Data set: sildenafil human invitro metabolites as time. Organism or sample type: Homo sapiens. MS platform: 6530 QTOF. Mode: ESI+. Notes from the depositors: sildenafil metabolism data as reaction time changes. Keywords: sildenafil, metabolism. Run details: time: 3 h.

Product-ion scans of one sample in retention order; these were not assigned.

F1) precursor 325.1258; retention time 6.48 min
│ m/z │ relative abundance │
│ 150.8941 │ 47 │
│ 160.9100 │ 15 │
│ 179.0773 │ 31 │
│ 180.8565 │ 17 │
│ 184.8982 │ 16 │
│ 189.9296 │ 20 │
│ 194.8754 │ 60 │
│ 196.0061 │ 19 │
│ 202.9093 │ 100 │
│ 210.8773 │ 12 │
│ 214.8649 │ 16 │
│ 216.8489 │ 24 │
│ 220.9211 │ 50 │
│ 262.9077 │ 9 │

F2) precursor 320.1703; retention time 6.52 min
│ m/z │ relative abundance │
│ 100.0453 │ 55 │
│ 150.8828 │ 10 │
│ 152.8959 │ 65 │
│ 159.8950 │ 29 │
│ 192.9702 │ 6 │
│ 198.8853 │ 6 │
│ 200.9364 │ 24 │
│ 200.9758 │ 13 │
│ 202.9106 │ 100 │
│ 206.8899 │ 50 │
│ 212.8552 │ 30 │
│ 214.8590 │ 39 │
│ 220.9253 │ 7 │
│ 240.8713 │ 10 │

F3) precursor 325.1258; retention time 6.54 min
│ m/z │ relative abundance │
│ 137.9599 │ 65 │
│ 144.0914 │ 17 │
│ 152.9046 │ 27 │
│ 158.8753 │ 21 │
│ 160.9553 │ 39 │
│ 176.8800 │ 21 │
│ 184.9039 │ 72 │
│ 189.8752 │ 13 │
│ 202.9088 │ 100 │
│ 204.9000 │ 32 │
│ 215.2116 │ 13 │
│ 220.9201 │ 50 │
│ 254.8295 │ 18 │
│ 262.8752 │ 22 │

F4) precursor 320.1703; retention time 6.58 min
│ m/z │ relative abundance │
│ 100.0569 │ 18 │
│ 107.0453 │ 20 │
│ 118.9247 │ 26 │
│ 122.0598 │ 32 │
│ 125.0556 │ 17 │
│ 134.8953 │ 33 │
│ 135.0633 │ 23 │
│ 136.9301 │ 19 │
│ 184.8968 │ 25 │
│ 190.8518 │ 27 │
│ 198.8807 │ 32 │
│ 202.9053 │ 100 │
│ 244.8769 │ 16 │
│ 247.0569 │ 18 │

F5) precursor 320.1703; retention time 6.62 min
│ m/z │ relative abundance │
│ 100.0478 │ 20 │
│ 111.9943 │ 19 │
│ 118.9140 │ 25 │
│ 143.0370 │ 8 │
│ 148.8341 │ 12 │
│ 152.9116 │ 8 │
│ 159.8929 │ 18 │
│ 172.9342 │ 8 │
│ 184.8996 │ 15 │
│ 198.8833 │ 10 │
│ 202.9045 │ 100 │
│ 215.8712 │ 11 │
│ 220.9199 │ 20 │
│ 244.8746 │ 18 │

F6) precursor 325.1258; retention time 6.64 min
│ m/z │ relative abundance │
│ 105.0381 │ 30 │
│ 122.9402 │ 22 │
│ 123.0394 │ 21 │
│ 136.9838 │ 8 │
│ 140.9108 │ 8 │
│ 161.1318 │ 28 │
│ 168.9008 │ 57 │
│ 172.9230 │ 11 │
│ 184.8995 │ 71 │
│ 194.8736 │ 39 │
│ 202.9051 │ 100 │
│ 214.8622 │ 11 │
│ 220.9178 │ 54 │
│ 224.8967 │ 12 │

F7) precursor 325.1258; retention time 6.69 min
│ m/z │ relative abundance │
│ 103.0426 │ 8 │
│ 146.9241 │ 9 │
│ 152.8961 │ 8 │
│ 153.0805 │ 26 │
│ 162.9030 │ 8 │
│ 163.1070 │ 11 │
│ 184.9023 │ 27 │
│ 202.9069 │ 100 │
│ 203.2605 │ 5 │
│ 220.9147 │ 60 │
│ 220.9694 │ 7 │
│ 221.2387 │ 5 │
│ 221.7648 │ 4 │
│ 232.8678 │ 42 │

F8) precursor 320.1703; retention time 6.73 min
│ m/z │ relative abundance │
│ 108.9607 │ 16 │
│ 134.8973 │ 11 │
│ 136.9309 │ 31 │
│ 138.0190 │ 13 │
│ 139.0298 │ 48 │
│ 143.0961 │ 14 │
│ 159.8992 │ 29 │
│ 182.9065 │ 56 │
│ 184.9010 │ 50 │
│ 186.9108 │ 35 │
│ 202.9052 │ 100 │
│ 256.8365 │ 14 │
│ 258.8107 │ 11 │
│ 274.8333 │ 21 │

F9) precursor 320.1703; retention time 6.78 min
│ m/z │ relative abundance │
│ 105.0347 │ 15 │
│ 118.9186 │ 32 │
│ 133.9254 │ 11 │
│ 150.9050 │ 8 │
│ 152.9038 │ 15 │
│ 154.8898 │ 14 │
│ 159.8974 │ 10 │
│ 160.8894 │ 16 │
│ 176.9194 │ 25 │
│ 198.8868 │ 24 │
│ 200.9212 │ 19 │
│ 202.9050 │ 100 │
│ 220.9083 │ 20 │
│ 222.8491 │ 12 │

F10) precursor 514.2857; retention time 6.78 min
│ m/z │ relative abundance │
│ 100.0487 │ 100 │
│ 117.0523 │ 6 │
│ 120.0865 │ 5 │
│ 133.0923 │ 6 │
│ 136.0599 │ 8 │
│ 247.1801 │ 6 │
│ 287.9742 │ 15 │
│ 329.8297 │ 18 │
│ 330.8531 │ 5 │
│ 364.7878 │ 11 │
│ 386.8731 │ 10 │
│ 395.7756 │ 7 │
│ 405.7940 │ 22 │
│ 406.7419 │ 27 │

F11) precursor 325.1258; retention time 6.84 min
│ m/z │ relative abundance │
│ 114.9832 │ 33 │
│ 115.0528 │ 8 │
│ 152.9079 │ 10 │
│ 154.0771 │ 8 │
│ 155.9653 │ 6 │
│ 163.0719 │ 9 │
│ 184.8961 │ 18 │
│ 187.1172 │ 19 │
│ 196.1144 │ 19 │
│ 202.9055 │ 100 │
│ 220.9149 │ 62 │
│ 232.8930 │ 12 │
│ 244.8697 │ 16 │
│ 289.2698 │ 6 │

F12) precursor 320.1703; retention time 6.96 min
│ m/z │ relative abundance │
│ 100.0458 │ 22 │
│ 118.0691 │ 13 │
│ 120.0741 │ 14 │
│ 136.0549 │ 9 │
│ 136.9321 │ 30 │
│ 146.9309 │ 25 │
│ 154.0687 │ 12 │
│ 184.9002 │ 40 │
│ 188.8527 │ 21 │
│ 202.9054 │ 100 │
│ 214.8563 │ 12 │
│ 220.9143 │ 34 │
│ 241.0321 │ 8 │
│ 310.7956 │ 8 │

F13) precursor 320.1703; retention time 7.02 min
│ m/z │ relative abundance │
│ 122.9340 │ 23 │
│ 136.9333 │ 64 │
│ 152.9025 │ 100 │
│ 154.8998 │ 47 │
│ 159.9074 │ 37 │
│ 163.9528 │ 30 │
│ 164.8732 │ 36 │
│ 170.8656 │ 35 │
│ 184.8997 │ 47 │
│ 198.9337 │ 34 │
│ 202.9018 │ 97 │
│ 224.8734 │ 39 │
│ 230.2808 │ 24 │
│ 256.8258 │ 20 │

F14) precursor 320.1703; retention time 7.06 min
│ m/z │ relative abundance │
│ 122.0363 │ 19 │
│ 152.9013 │ 11 │
│ 154.9637 │ 15 │
│ 159.8923 │ 13 │
│ 174.8738 │ 20 │
│ 175.8828 │ 17 │
│ 182.9072 │ 11 │
│ 184.8949 │ 23 │
│ 188.8994 │ 14 │
│ 198.8782 │ 19 │
│ 202.9069 │ 100 │
│ 216.1544 │ 15 │
│ 220.9205 │ 21 │
│ 233.8799 │ 13 │

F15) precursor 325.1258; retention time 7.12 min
│ m/z │ relative abundance │
│ 118.9223 │ 5 │
│ 131.0210 │ 5 │
│ 136.0636 │ 26 │
│ 136.9210 │ 5 │
│ 160.1101 │ 18 │
│ 160.1536 │ 5 │
│ 175.1195 │ 24 │
│ 176.8764 │ 7 │
│ 178.8972 │ 25 │
│ 202.9125 │ 100 │
│ 212.8706 │ 5 │
│ 220.9195 │ 32 │
│ 262.7963 │ 6 │
│ 309.0439 │ 10 │

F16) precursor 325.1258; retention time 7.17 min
│ m/z │ relative abundance │
│ 105.0702 │ 13 │
│ 111.9548 │ 28 │
│ 135.0396 │ 23 │
│ 163.8960 │ 18 │
│ 173.9874 │ 13 │
│ 184.9030 │ 26 │
│ 202.9052 │ 100 │
│ 206.8176 │ 67 │
│ 220.9234 │ 84 │
│ 232.8781 │ 29 │
│ 250.8886 │ 18 │
│ 262.8892 │ 13 │
│ 264.8852 │ 20 │
│ 282.8920 │ 16 │

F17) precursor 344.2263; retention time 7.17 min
│ m/z │ relative abundance │
│ 101.0201 │ 14 │
│ 118.9223 │ 59 │
│ 120.8765 │ 100 │
│ 120.9515 │ 8 │
│ 121.0114 │ 6 │
│ 131.0513 │ 22 │
│ 132.8901 │ 35 │
│ 136.9274 │ 16 │
│ 218.8589 │ 6 │
│ 240.8751 │ 38 │
│ 240.9871 │ 6 │
│ 256.8230 │ 13 │
│ 258.8596 │ 10 │
│ 258.8936 │ 12 │

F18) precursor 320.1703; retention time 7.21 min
│ m/z │ relative abundance │
│ 100.0449 │ 37 │
│ 121.0676 │ 11 │
│ 125.0627 │ 41 │
│ 131.9334 │ 8 │
│ 136.9253 │ 23 │
│ 142.8793 │ 17 │
│ 184.9032 │ 20 │
│ 199.1512 │ 6 │
│ 202.9084 │ 100 │
│ 220.9183 │ 55 │
│ 221.2031 │ 5 │
│ 234.8934 │ 6 │
│ 239.8721 │ 6 │
│ 304.9151 │ 6 │

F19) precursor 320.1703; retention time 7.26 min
│ m/z │ relative abundance │
│ 111.0083 │ 84 │
│ 122.9484 │ 46 │
│ 136.9274 │ 42 │
│ 160.9911 │ 31 │
│ 161.9078 │ 17 │
│ 168.9076 │ 44 │
│ 170.8677 │ 30 │
│ 182.9148 │ 61 │
│ 184.9007 │ 54 │
│ 200.8978 │ 70 │
│ 202.9038 │ 100 │
│ 215.1413 │ 60 │
│ 220.9216 │ 22 │
│ 240.8254 │ 93 │

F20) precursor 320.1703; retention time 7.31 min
│ m/z │ relative abundance │
│ 100.0527 │ 29 │
│ 101.0477 │ 27 │
│ 113.9768 │ 20 │
│ 116.9986 │ 28 │
│ 118.9200 │ 32 │
│ 119.0473 │ 22 │
│ 120.9510 │ 27 │
│ 125.0615 │ 15 │
│ 134.8913 │ 17 │
│ 159.8952 │ 36 │
│ 171.0586 │ 32 │
│ 182.9095 │ 29 │
│ 202.9105 │ 100 │
│ 236.8569 │ 25 │

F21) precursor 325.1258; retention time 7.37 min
│ m/z │ relative abundance │
│ 137.0550 │ 6 │
│ 152.8984 │ 23 │
│ 156.9537 │ 11 │
│ 163.0587 │ 7 │
│ 169.8698 │ 7 │
│ 186.9132 │ 26 │
│ 186.9557 │ 8 │
│ 200.9208 │ 64 │
│ 202.9053 │ 100 │
│ 203.0959 │ 7 │
│ 205.0500 │ 8 │
│ 220.9144 │ 12 │
│ 244.8758 │ 44 │
│ 322.7748 │ 8 │

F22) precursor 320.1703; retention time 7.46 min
│ m/z │ relative abundance │
│ 100.0488 │ 12 │
│ 120.9501 │ 31 │
│ 125.0588 │ 23 │
│ 128.0560 │ 13 │
│ 132.8972 │ 31 │
│ 159.8999 │ 51 │
│ 168.8956 │ 19 │
│ 180.9603 │ 17 │
│ 182.9130 │ 33 │
│ 188.9233 │ 26 │
│ 202.9091 │ 100 │
│ 204.8969 │ 14 │
│ 214.8640 │ 45 │
│ 220.9085 │ 22 │

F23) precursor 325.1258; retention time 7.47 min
│ m/z │ relative abundance │
│ 108.9922 │ 8 │
│ 114.9131 │ 19 │
│ 118.9204 │ 21 │
│ 136.9204 │ 69 │
│ 140.9043 │ 16 │
│ 151.8943 │ 36 │
│ 152.9053 │ 16 │
│ 184.9039 │ 23 │
│ 202.9052 │ 100 │
│ 209.8642 │ 23 │
│ 220.9178 │ 61 │
│ 225.9184 │ 9 │
│ 231.8613 │ 15 │
│ 243.0650 │ 25 │

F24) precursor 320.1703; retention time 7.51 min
│ m/z │ relative abundance │
│ 100.0503 │ 44 │
│ 157.8921 │ 19 │
│ 158.9261 │ 17 │
│ 159.8956 │ 34 │
│ 178.9624 │ 31 │
│ 179.0277 │ 40 │
│ 184.8943 │ 34 │
│ 187.0935 │ 19 │
│ 188.9216 │ 25 │
│ 189.0701 │ 12 │
│ 194.8716 │ 33 │
│ 200.9243 │ 12 │
│ 202.9068 │ 100 │
│ 220.9131 │ 35 │

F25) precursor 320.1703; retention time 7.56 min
│ m/z │ relative abundance │
│ 100.0467 │ 100 │
│ 126.0644 │ 25 │
│ 128.9441 │ 22 │
│ 129.0967 │ 11 │
│ 136.9304 │ 28 │
│ 152.9042 │ 32 │
│ 159.9081 │ 17 │
│ 176.8779 │ 25 │
│ 182.9062 │ 25 │
│ 188.8375 │ 25 │
│ 190.8503 │ 83 │
│ 197.8539 │ 39 │
│ 202.9078 │ 47 │
│ 214.8626 │ 20 │

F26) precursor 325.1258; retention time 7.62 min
│ m/z │ relative abundance │
│ 124.9551 │ 22 │
│ 128.8683 │ 12 │
│ 128.9583 │ 41 │
│ 134.8971 │ 36 │
│ 134.9339 │ 9 │
│ 140.9214 │ 12 │
│ 186.9115 │ 17 │
│ 198.9264 │ 19 │
│ 202.9016 │ 100 │
│ 206.8981 │ 24 │
│ 220.9184 │ 62 │
│ 244.8662 │ 31 │
│ 250.7991 │ 26 │
│ 256.8252 │ 19 │

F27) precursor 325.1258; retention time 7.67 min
│ m/z │ relative abundance │
│ 100.9726 │ 42 │
│ 118.9211 │ 15 │
│ 136.9226 │ 20 │
│ 150.0871 │ 13 │
│ 152.9023 │ 13 │
│ 158.8976 │ 12 │
│ 162.9024 │ 18 │
│ 197.0941 │ 23 │
│ 198.8584 │ 72 │
│ 202.9039 │ 100 │
│ 203.8983 │ 9 │
│ 204.9022 │ 15 │
│ 220.9149 │ 88 │
│ 232.8658 │ 31 │

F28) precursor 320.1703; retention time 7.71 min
│ m/z │ relative abundance │
│ 118.9114 │ 22 │
│ 120.9555 │ 24 │
│ 134.8923 │ 25 │
│ 142.9068 │ 19 │
│ 155.0862 │ 16 │
│ 159.8950 │ 35 │
│ 161.9739 │ 17 │
│ 166.0107 │ 24 │
│ 168.9064 │ 27 │
│ 186.9167 │ 29 │
│ 198.9604 │ 22 │
│ 200.9229 │ 45 │
│ 202.9083 │ 100 │
│ 220.9231 │ 27 │

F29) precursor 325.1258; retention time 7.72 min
│ m/z │ relative abundance │
│ 103.0434 │ 30 │
│ 107.0796 │ 35 │
│ 128.9493 │ 22 │
│ 151.8968 │ 17 │
│ 152.8981 │ 44 │
│ 163.0258 │ 28 │
│ 174.8803 │ 52 │
│ 183.0741 │ 12 │
│ 194.8817 │ 23 │
│ 194.9225 │ 12 │
│ 202.9067 │ 100 │
│ 204.8993 │ 93 │
│ 220.8945 │ 22 │
│ 232.8646 │ 15 │

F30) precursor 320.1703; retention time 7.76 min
│ m/z │ relative abundance │
│ 100.0431 │ 28 │
│ 101.0573 │ 30 │
│ 142.8844 │ 38 │
│ 168.8983 │ 16 │
│ 172.9305 │ 46 │
│ 184.8980 │ 51 │
│ 192.1026 │ 19 │
│ 197.8546 │ 21 │
│ 200.9220 │ 21 │
│ 202.9080 │ 100 │
│ 214.8593 │ 55 │
│ 220.9138 │ 47 │
│ 228.9063 │ 79 │
│ 232.8708 │ 35 │

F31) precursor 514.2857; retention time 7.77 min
│ m/z │ relative abundance │
│ 100.0453 │ 100 │
│ 100.1121 │ 13 │
│ 102.0581 │ 12 │
│ 117.0533 │ 42 │
│ 147.0824 │ 9 │
│ 152.9216 │ 8 │
│ 164.0535 │ 9 │
│ 187.9570 │ 14 │
│ 263.9186 │ 15 │
│ 270.8790 │ 7 │
│ 316.8108 │ 11 │
│ 320.8311 │ 9 │
│ 339.7751 │ 7 │
│ 348.8269 │ 12 │

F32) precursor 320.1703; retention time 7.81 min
│ m/z │ relative abundance │
│ 100.0422 │ 25 │
│ 102.9411 │ 9 │
│ 140.9480 │ 13 │
│ 162.1029 │ 36 │
│ 184.8927 │ 8 │
│ 186.9146 │ 11 │
│ 194.8704 │ 10 │
│ 200.9231 │ 33 │
│ 202.9046 │ 100 │
│ 214.8539 │ 8 │
│ 216.8933 │ 15 │
│ 217.0421 │ 9 │
│ 220.9156 │ 28 │
│ 234.8666 │ 13 │

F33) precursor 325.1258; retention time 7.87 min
│ m/z │ relative abundance │
│ 105.0334 │ 6 │
│ 120.0713 │ 15 │
│ 130.9524 │ 9 │
│ 140.9415 │ 5 │
│ 152.9586 │ 7 │
│ 169.9493 │ 5 │
│ 185.9013 │ 6 │
│ 187.8864 │ 5 │
│ 202.9111 │ 100 │
│ 204.0832 │ 7 │
│ 209.0334 │ 13 │
│ 220.9162 │ 20 │
│ 244.8807 │ 9 │
│ 282.8806 │ 15 │

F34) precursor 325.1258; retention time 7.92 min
│ m/z │ relative abundance │
│ 114.0918 │ 10 │
│ 124.9579 │ 26 │
│ 147.0444 │ 17 │
│ 148.0233 │ 17 │
│ 150.9046 │ 9 │
│ 167.0788 │ 10 │
│ 174.8670 │ 7 │
│ 184.9137 │ 13 │
│ 200.9243 │ 34 │
│ 202.9043 │ 100 │
│ 212.0988 │ 10 │
│ 214.8670 │ 11 │
│ 220.9299 │ 17 │
│ 232.8703 │ 18 │

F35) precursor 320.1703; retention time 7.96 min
│ m/z │ relative abundance │
│ 100.0470 │ 19 │
│ 143.0319 │ 10 │
│ 145.0153 │ 7 │
│ 159.8931 │ 8 │
│ 165.9061 │ 20 │
│ 184.9000 │ 49 │
│ 200.9164 │ 13 │
│ 202.1707 │ 18 │
│ 202.9080 │ 100 │
│ 202.9818 │ 6 │
│ 214.8614 │ 9 │
│ 215.8623 │ 20 │
│ 220.9186 │ 53 │
│ 232.8667 │ 17 │

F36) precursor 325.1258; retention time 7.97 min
│ m/z │ relative abundance │
│ 120.9482 │ 18 │
│ 129.0025 │ 6 │
│ 150.0242 │ 20 │
│ 152.9251 │ 4 │
│ 172.8644 │ 8 │
│ 178.0733 │ 2 │
│ 202.9100 │ 100 │
│ 209.7997 │ 3 │
│ 209.8412 │ 3 │
│ 214.8175 │ 15 │
│ 214.8490 │ 11 │
│ 220.8682 │ 3 │
│ 220.9120 │ 23 │
│ 250.8631 │ 6 │

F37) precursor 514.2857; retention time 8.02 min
│ m/z │ relative abundance │
│ 100.0471 │ 100 │
│ 101.0472 │ 17 │
│ 117.0581 │ 14 │
│ 159.0887 │ 16 │
│ 167.1561 │ 10 │
│ 202.0715 │ 16 │
│ 222.1189 │ 6 │
│ 257.1048 │ 15 │
│ 285.1377 │ 17 │
│ 318.8395 │ 24 │
│ 332.8679 │ 11 │
│ 452.3157 │ 7 │
│ 472.0551 │ 6 │
│ 479.0623 │ 10 │

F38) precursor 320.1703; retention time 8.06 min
│ m/z │ relative abundance │
│ 119.0092 │ 17 │
│ 123.0392 │ 19 │
│ 133.0665 │ 27 │
│ 140.9489 │ 14 │
│ 158.9102 │ 11 │
│ 176.1049 │ 30 │
│ 182.9109 │ 29 │
│ 184.8989 │ 57 │
│ 191.0652 │ 32 │
│ 198.8742 │ 13 │
│ 202.9059 │ 100 │
│ 203.0076 │ 10 │
│ 209.1259 │ 19 │
│ 214.8553 │ 14 │

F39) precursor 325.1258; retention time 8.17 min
│ m/z │ relative abundance │
│ 115.0915 │ 22 │
│ 130.8896 │ 31 │
│ 130.9289 │ 7 │
│ 131.9919 │ 5 │
│ 140.9617 │ 38 │
│ 152.8954 │ 4 │
│ 165.0600 │ 12 │
│ 202.9096 │ 100 │
│ 220.9181 │ 12 │
│ 230.8656 │ 21 │
│ 232.8644 │ 15 │
│ 262.8891 │ 4 │
│ 295.7484 │ 3 │
│ 307.8105 │ 4 │

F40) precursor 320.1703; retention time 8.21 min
│ m/z │ relative abundance │
│ 100.0470 │ 64 │
│ 135.0887 │ 25 │
│ 140.9241 │ 21 │
│ 154.1189 │ 6 │
│ 159.9046 │ 41 │
│ 182.9282 │ 21 │
│ 184.8981 │ 17 │
│ 186.0517 │ 48 │
│ 197.8510 │ 34 │
│ 202.9039 │ 100 │
│ 214.8546 │ 43 │
│ 232.8630 │ 26 │
│ 243.1046 │ 34 │
│ 256.8264 │ 10 │

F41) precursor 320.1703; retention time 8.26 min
│ m/z │ relative abundance │
│ 100.0463 │ 24 │
│ 102.0151 │ 41 │
│ 108.0401 │ 18 │
│ 121.9491 │ 15 │
│ 122.9354 │ 14 │
│ 125.0570 │ 51 │
│ 133.0696 │ 14 │
│ 140.9551 │ 55 │
│ 156.8840 │ 15 │
│ 184.9120 │ 20 │
│ 198.8567 │ 24 │
│ 200.9228 │ 100 │
│ 202.9066 │ 85 │
│ 203.0727 │ 14 │

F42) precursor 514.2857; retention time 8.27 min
│ m/z │ relative abundance │
│ 100.0452 │ 100 │
│ 101.0478 │ 45 │
│ 145.0488 │ 51 │
│ 155.0265 │ 37 │
│ 157.0996 │ 37 │
│ 157.1375 │ 21 │
│ 171.1087 │ 40 │
│ 213.0796 │ 58 │
│ 256.1627 │ 37 │
│ 260.8525 │ 51 │
│ 282.8884 │ 37 │
│ 335.7581 │ 26 │
│ 350.9214 │ 24 │
│ 405.7381 │ 56 │

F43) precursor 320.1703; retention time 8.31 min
│ m/z │ relative abundance │
│ 100.0471 │ 44 │
│ 120.9555 │ 14 │
│ 126.0593 │ 8 │
│ 136.9285 │ 17 │
│ 141.8872 │ 8 │
│ 144.9165 │ 14 │
│ 166.8736 │ 9 │
│ 200.9339 │ 60 │
│ 202.9046 │ 100 │
│ 208.8386 │ 15 │
│ 214.8643 │ 28 │
│ 242.8858 │ 55 │
│ 255.8322 │ 8 │
│ 295.7313 │ 10 │

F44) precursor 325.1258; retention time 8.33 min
│ m/z │ relative abundance │
│ 131.0835 │ 21 │
│ 135.0485 │ 13 │
│ 138.9843 │ 7 │
│ 164.8705 │ 6 │
│ 174.8692 │ 19 │
│ 187.8642 │ 4 │
│ 190.0292 │ 6 │
│ 202.9115 │ 100 │
│ 203.0878 │ 7 │
│ 214.8608 │ 5 │
│ 220.9083 │ 7 │
│ 262.8748 │ 6 │
│ 300.7197 │ 6 │
│ 307.3192 │ 8 │

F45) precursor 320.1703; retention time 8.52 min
│ m/z │ relative abundance │
│ 100.0476 │ 73 │
│ 109.0275 │ 67 │
│ 111.0442 │ 38 │
│ 122.9464 │ 33 │
│ 125.0574 │ 100 │
│ 126.9524 │ 80 │
│ 142.8840 │ 41 │
│ 192.8468 │ 52 │
│ 197.8492 │ 55 │
│ 202.9129 │ 67 │
│ 214.8613 │ 39 │
│ 215.8632 │ 38 │
│ 220.9149 │ 39 │
│ 222.8500 │ 36 │

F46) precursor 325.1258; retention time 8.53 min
│ m/z │ relative abundance │
│ 118.9729 │ 11 │
│ 149.1024 │ 16 │
│ 160.8887 │ 14 │
│ 162.8791 │ 28 │
│ 180.9729 │ 18 │
│ 181.0416 │ 27 │
│ 202.9065 │ 100 │
│ 204.9318 │ 17 │
│ 211.0790 │ 30 │
│ 214.8619 │ 43 │
│ 216.8622 │ 23 │
│ 222.9163 │ 45 │
│ 262.8871 │ 19 │
│ 285.7390 │ 51 │

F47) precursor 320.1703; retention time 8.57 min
│ m/z │ relative abundance │
│ 100.0477 │ 54 │
│ 109.0317 │ 14 │
│ 113.0558 │ 21 │
│ 125.0576 │ 33 │
│ 140.9168 │ 17 │
│ 140.9550 │ 18 │
│ 152.9107 │ 25 │
│ 166.8694 │ 13 │
│ 182.9235 │ 25 │
│ 184.8996 │ 15 │
│ 202.9066 │ 100 │
│ 214.8292 │ 25 │
│ 214.8682 │ 13 │
│ 240.8539 │ 18 │

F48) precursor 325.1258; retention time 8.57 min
│ m/z │ relative abundance │
│ 112.8705 │ 14 │
│ 135.0410 │ 28 │
│ 140.9517 │ 16 │
│ 148.9163 │ 59 │
│ 152.9012 │ 100 │
│ 162.9038 │ 9 │
│ 180.8524 │ 26 │
│ 192.0681 │ 45 │
│ 202.8988 │ 36 │
│ 209.8514 │ 9 │
│ 209.8868 │ 8 │
│ 220.9162 │ 95 │
│ 221.0833 │ 7 │
│ 232.8669 │ 28 │

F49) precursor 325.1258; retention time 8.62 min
│ m/z │ relative abundance │
│ 104.9125 │ 16 │
│ 112.9173 │ 22 │
│ 118.9188 │ 18 │
│ 132.9215 │ 13 │
│ 160.9148 │ 17 │
│ 192.0590 │ 12 │
│ 200.9260 │ 47 │
│ 202.9095 │ 100 │
│ 207.8693 │ 10 │
│ 220.9102 │ 14 │
│ 235.1277 │ 16 │
│ 252.8375 │ 11 │
│ 272.0701 │ 57 │
│ 299.7859 │ 13 │

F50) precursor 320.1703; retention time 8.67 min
│ m/z │ relative abundance │
│ 100.0511 │ 85 │
│ 125.0606 │ 30 │
│ 126.0622 │ 13 │
│ 134.0926 │ 51 │
│ 140.9542 │ 47 │
│ 149.0819 │ 15 │
│ 152.8987 │ 11 │
│ 153.9116 │ 17 │
│ 168.9081 │ 15 │
│ 184.8983 │ 100 │
│ 186.9110 │ 19 │
│ 202.9054 │ 94 │
│ 204.2141 │ 10 │
│ 246.8188 │ 26 │

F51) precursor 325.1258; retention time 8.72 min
│ m/z │ relative abundance │
│ 107.0487 │ 8 │
│ 142.9456 │ 7 │
│ 152.9135 │ 14 │
│ 156.8672 │ 7 │
│ 169.0507 │ 11 │
│ 172.8580 │ 6 │
│ 176.8565 │ 7 │
│ 182.9044 │ 5 │
│ 184.8975 │ 20 │
│ 192.0726 │ 7 │
│ 202.9038 │ 100 │
│ 206.8963 │ 27 │
│ 220.9268 │ 11 │
│ 272.8160 │ 6 │

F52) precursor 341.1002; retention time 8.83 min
│ m/z │ relative abundance │
│ 111.0756 │ 57 │
│ 115.0870 │ 35 │
│ 124.9536 │ 43 │
│ 139.9854 │ 62 │
│ 155.8624 │ 49 │
│ 160.9160 │ 45 │
│ 171.0837 │ 28 │
│ 174.9559 │ 36 │
│ 195.0901 │ 18 │
│ 202.9120 │ 100 │
│ 204.2370 │ 20 │
│ 220.9181 │ 24 │
│ 235.1401 │ 19 │
│ 238.8695 │ 74 │

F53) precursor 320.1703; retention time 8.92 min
│ m/z │ relative abundance │
│ 100.0448 │ 40 │
│ 120.9556 │ 43 │
│ 126.0635 │ 48 │
│ 132.9167 │ 27 │
│ 148.8892 │ 34 │
│ 159.8977 │ 48 │
│ 159.9263 │ 27 │
│ 171.0641 │ 37 │
│ 182.9136 │ 21 │
│ 184.8929 │ 37 │
│ 201.9175 │ 21 │
│ 202.9127 │ 100 │
│ 244.8793 │ 27 │
│ 256.8354 │ 26 │

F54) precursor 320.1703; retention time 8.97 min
│ m/z │ relative abundance │
│ 100.0431 │ 100 │
│ 100.0905 │ 7 │
│ 111.0084 │ 30 │
│ 140.9459 │ 14 │
│ 154.9172 │ 21 │
│ 178.8963 │ 15 │
│ 182.9219 │ 14 │
│ 184.8934 │ 27 │
│ 190.8536 │ 7 │
│ 198.9261 │ 17 │
│ 202.9096 │ 39 │
│ 206.8206 │ 12 │
│ 220.9195 │ 34 │
│ 247.7678 │ 8 │

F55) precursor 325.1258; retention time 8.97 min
│ m/z │ relative abundance │
│ 106.0592 │ 25 │
│ 107.0498 │ 30 │
│ 112.1130 │ 32 │
│ 131.0869 │ 22 │
│ 134.0615 │ 32 │
│ 140.9130 │ 16 │
│ 152.9028 │ 46 │
│ 162.0598 │ 100 │
│ 164.8835 │ 60 │
│ 165.9950 │ 19 │
│ 184.8950 │ 34 │
│ 202.9043 │ 84 │
│ 254.8435 │ 25 │
│ 316.8449 │ 47 │

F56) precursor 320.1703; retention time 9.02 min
│ m/z │ relative abundance │
│ 100.0492 │ 51 │
│ 101.0438 │ 20 │
│ 126.9342 │ 14 │
│ 152.9018 │ 35 │
│ 157.0145 │ 14 │
│ 171.0513 │ 14 │
│ 172.8600 │ 31 │
│ 174.1053 │ 17 │
│ 184.9020 │ 24 │
│ 198.0663 │ 35 │
│ 202.9075 │ 100 │
│ 220.9213 │ 27 │
│ 238.8856 │ 13 │
│ 244.8701 │ 14 │

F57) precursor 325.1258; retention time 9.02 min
│ m/z │ relative abundance │
│ 106.0655 │ 12 │
│ 107.0482 │ 23 │
│ 116.9750 │ 14 │
│ 162.0567 │ 12 │
│ 166.9064 │ 13 │
│ 186.9081 │ 24 │
│ 200.9281 │ 14 │
│ 202.9054 │ 100 │
│ 203.7924 │ 11 │
│ 220.9129 │ 51 │
│ 226.8990 │ 34 │
│ 226.9447 │ 18 │
│ 250.1082 │ 21 │
│ 270.8122 │ 12 │

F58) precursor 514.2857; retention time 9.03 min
│ m/z │ relative abundance │
│ 100.0474 │ 100 │
│ 136.9276 │ 60 │
│ 163.8037 │ 8 │
│ 177.0080 │ 9 │
│ 198.9369 │ 32 │
│ 247.1152 │ 13 │
│ 272.2529 │ 8 │
│ 282.3379 │ 14 │
│ 288.9994 │ 19 │
│ 290.9857 │ 16 │
│ 353.6738 │ 8 │
│ 363.3202 │ 9 │
│ 374.7635 │ 11 │
│ 411.4060 │ 8 │

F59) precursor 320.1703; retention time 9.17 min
│ m/z │ relative abundance │
│ 100.0477 │ 83 │
│ 122.9441 │ 28 │
│ 136.9256 │ 15 │
│ 152.9013 │ 27 │
│ 161.0228 │ 32 │
│ 170.9134 │ 12 │
│ 184.8925 │ 19 │
│ 193.0885 │ 37 │
│ 198.8781 │ 21 │
│ 202.9084 │ 100 │
│ 203.8485 │ 17 │
│ 214.8570 │ 31 │
│ 216.8959 │ 25 │
│ 244.8705 │ 13 │

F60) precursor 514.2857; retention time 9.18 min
│ m/z │ relative abundance │
│ 101.0511 │ 48 │
│ 120.0764 │ 100 │
│ 132.1127 │ 88 │
│ 136.1434 │ 11 │
│ 157.1092 │ 27 │
│ 163.0792 │ 71 │
│ 233.0749 │ 36 │
│ 246.9028 │ 13 │
│ 370.0041 │ 13 │
│ 370.8141 │ 49 │
│ 376.1615 │ 18 │
│ 438.2950 │ 13 │
│ 440.7175 │ 21 │
│ 491.1005 │ 10 │
